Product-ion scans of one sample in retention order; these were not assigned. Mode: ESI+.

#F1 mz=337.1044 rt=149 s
strong (>30%): 337.1046
medium (5-30%): 299.0612
weak (<5%): 50.9291

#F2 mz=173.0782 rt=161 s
strong (>30%): 173.0784
medium (5-30%): 100.0250 118.0348 169.0349 149.9401 150.0140 131.9300 150.9649 130.0613 123.0408 90.9037
weak (<5%): 71.9806 148.9700 72.0690

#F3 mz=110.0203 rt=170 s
strong (>30%): 87.0045
medium (5-30%): 96.0098 88.0048 97.0099 67.0550
weak (<5%): 90.9474 69.0453 72.9381 75.0019

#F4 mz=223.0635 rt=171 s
strong (>30%): 223.0639 92.2710
medium (5-30%): 81.3079 63.9533 59.4083 52.7963

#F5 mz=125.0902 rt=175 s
strong (>30%): 84.9601 125.0904 116.9723 83.0608 102.9707
medium (5-30%): 115.9640 120.9810 57.9355 102.9564 56.9653 77.0414 91.8598 74.9953 90.9135

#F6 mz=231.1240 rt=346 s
strong (>30%): 231.1226 189.1135
medium (5-30%): 148.0865 172.0870 107.0606 149.0709 190.0976
weak (<5%): 213.1133

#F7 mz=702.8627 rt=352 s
strong (>30%): 226.9512 158.9639 90.9770
medium (5-30%): 362.9275
weak (<5%): 338.9368 542.1697 550.9500 146.9212 192.2211 170.2139 104.1436

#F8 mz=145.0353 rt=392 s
strong (>30%): 122.0195
medium (5-30%): 84.9603 121.9664 97.0080
weak (<5%): 145.0352 102.9706 140.0300 120.9813

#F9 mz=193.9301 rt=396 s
strong (>30%): 135.0441
medium (5-30%): 58.0659 188.9244 84.9603 193.9298 170.9732 170.9135
weak (<5%): 102.9707 107.0495 141.9702 120.9814 165.8249

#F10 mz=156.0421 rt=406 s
strong (>30%): 156.0422 113.9640 131.9743 72.9378
medium (5-30%): 90.9482 74.0971 130.0631 115.9644 114.9672 132.9758 108.9585
weak (<5%): 132.9584 133.9745 73.9384

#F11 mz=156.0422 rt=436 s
strong (>30%): 156.0421 113.9640
medium (5-30%): 72.9378 131.9743 74.0971 130.0628 90.9483
weak (<5%): 132.9585 150.9693 126.9555 55.9352 108.9585 115.9647 144.9659

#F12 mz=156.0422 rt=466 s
strong (>30%): 156.0421 113.9640
medium (5-30%): 131.9743 72.9379 74.0970 130.0633 90.9483 115.9642
weak (<5%): 132.9584 108.9583 133.9747 132.9768 74.9383 114.9654

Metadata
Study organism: Rattus norvegicus
Instrument: Q Exactive
Study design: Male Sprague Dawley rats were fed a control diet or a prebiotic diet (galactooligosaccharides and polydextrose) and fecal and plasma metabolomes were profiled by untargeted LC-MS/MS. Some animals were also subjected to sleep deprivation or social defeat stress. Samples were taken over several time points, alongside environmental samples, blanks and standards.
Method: wash method
Dataset: ONR Primary - Stool and Plasma
Tags: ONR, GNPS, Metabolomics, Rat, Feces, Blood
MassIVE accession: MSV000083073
